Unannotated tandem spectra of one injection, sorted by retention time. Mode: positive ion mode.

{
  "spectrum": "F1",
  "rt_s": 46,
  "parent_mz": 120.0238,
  "mass_to_charge": [78.9940,84.9601,97.0034,102.0140,102.9560,102.9603,102.9686,120.0242],
  "intensity": [4,14,6,19,6,4,5,100]
}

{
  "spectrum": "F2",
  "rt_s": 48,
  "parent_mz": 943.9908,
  "mass_to_charge": [125.0864,213.0720,225.1093,351.1894,454.0035,472.2123,479.4539,576.7328,804.2871,843.9951,850.9985,852.3701,855.4194,899.6016,940.9824,941.9784,943.9922],
  "intensity": [10,13,13,10,11,8,14,10,8,14,6,5,8,8,5,9,100]
}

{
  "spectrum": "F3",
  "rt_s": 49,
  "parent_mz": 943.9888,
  "mass_to_charge": [780.8021,811.4357,822.6782,901.9441,920.7552,923.1256,928.7977,941.3668,943.9899],
  "intensity": [8,10,9,11,4,6,7,12,100]
}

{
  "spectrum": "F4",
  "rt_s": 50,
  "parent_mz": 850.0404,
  "mass_to_charge": [177.0128,177.9175,228.9018,233.9155,236.9681,320.8786,321.9461,340.1007,371.1056,391.9417,429.9445,434.9721,480.9942,501.9507,543.9866,552.0096,562.0208,563.9680,564.0007,596.8483,597.6611,655.9755,675.8787,675.9719,676.0192,716.1511,807.9974,809.0071],
  "intensity": [14,18,23,14,15,27,17,17,20,15,16,15,14,17,19,17,16,18,25,20,14,14,13,14,44,16,100,39]
}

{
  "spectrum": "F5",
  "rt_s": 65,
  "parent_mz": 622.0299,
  "mass_to_charge": [243.9410,288.9354,305.3429,310.0062,350.9653,351.9572,354.9649,369.0444,394.0024,400.9146,401.9001,406.9663,415.9787,455.9828,490.9200,520.0107,539.9947,559.0079,579.8885,591.8282,622.0303],
  "intensity": [21,13,4,18,15,18,12,10,19,18,23,12,14,12,20,10,8,10,17,16,100]
}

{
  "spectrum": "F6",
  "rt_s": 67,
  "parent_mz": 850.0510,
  "mass_to_charge": [173.9920,207.0597,225.9286,228.9169,233.9002,236.9589,297.9344,319.9339,335.1899,357.9465,391.9337,441.9904,447.8713,451.9179,451.9645,543.9540,554.0093,563.9581,566.8609,630.7906,675.9789,701.8498,808.0034,808.1436,808.7263,808.9973,809.9897,810.3809],
  "intensity": [25,16,26,19,16,22,25,53,22,23,22,18,23,17,34,18,18,22,22,16,25,20,100,19,23,38,16,21]
}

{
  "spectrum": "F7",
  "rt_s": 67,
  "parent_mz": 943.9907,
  "mass_to_charge": [228.2334,344.1305,409.9124,416.9459,442.9874,498.7878,552.7211,620.6185,642.8366,678.5840,926.2261,933.4160,943.9903],
  "intensity": [3,4,16,20,12,13,8,20,6,9,13,9,100]
}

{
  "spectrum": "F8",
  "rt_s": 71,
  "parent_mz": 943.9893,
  "mass_to_charge": [361.8492,380.3972,531.2241,566.9748,644.2664,664.7419,692.6526,742.7798,778.7501,784.7804,785.7682,841.4626,926.3232,943.9930],
  "intensity": [11,5,4,8,9,6,7,9,10,4,3,8,7,100]
}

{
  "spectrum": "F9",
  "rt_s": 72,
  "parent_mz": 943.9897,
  "mass_to_charge": [139.9543,185.2051,283.1455,346.9437,370.7716,432.8686,449.9174,583.8899,691.3740,702.7994,827.6833,903.5052,930.6067,932.2598,941.1463,943.9939],
  "intensity": [4,4,11,9,15,8,13,12,20,18,18,9,8,5,18,100]
}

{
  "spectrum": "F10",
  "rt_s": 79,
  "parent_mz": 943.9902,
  "mass_to_charge": [752.8602,768.4199,799.9944,819.6935,872.4465,921.9884,943.9936],
  "intensity": [12,6,9,6,10,11,100]
}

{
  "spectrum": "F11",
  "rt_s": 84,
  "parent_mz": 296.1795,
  "mass_to_charge": [95.0867,136.0824,149.1304,166.0877,183.0998,184.1146,210.1546,217.0788,242.8565,253.0571,279.0455],
  "intensity": [20,17,18,16,100,16,15,18,12,22,16]
}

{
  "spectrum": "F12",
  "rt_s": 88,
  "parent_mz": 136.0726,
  "mass_to_charge": [95.0247,136.0740],
  "intensity": [29,100]
}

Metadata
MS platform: maXis
Sample: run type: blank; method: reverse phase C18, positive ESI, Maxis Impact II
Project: Lululemon clothes study
